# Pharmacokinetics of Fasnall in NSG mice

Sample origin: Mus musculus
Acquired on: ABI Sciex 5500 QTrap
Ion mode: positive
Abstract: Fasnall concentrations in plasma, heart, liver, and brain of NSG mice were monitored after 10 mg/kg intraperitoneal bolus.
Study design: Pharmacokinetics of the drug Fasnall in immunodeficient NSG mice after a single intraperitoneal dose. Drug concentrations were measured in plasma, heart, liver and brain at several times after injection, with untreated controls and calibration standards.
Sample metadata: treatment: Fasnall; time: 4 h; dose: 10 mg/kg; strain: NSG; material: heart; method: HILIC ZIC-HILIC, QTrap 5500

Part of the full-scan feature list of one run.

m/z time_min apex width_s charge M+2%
122.027 5.98 2.8e4 27 - -
122.027 6.95 3.6e4 23 - -
60.080 10.60 3.1e6 19 - -
60.080 11.60 6.4e4 9 - -
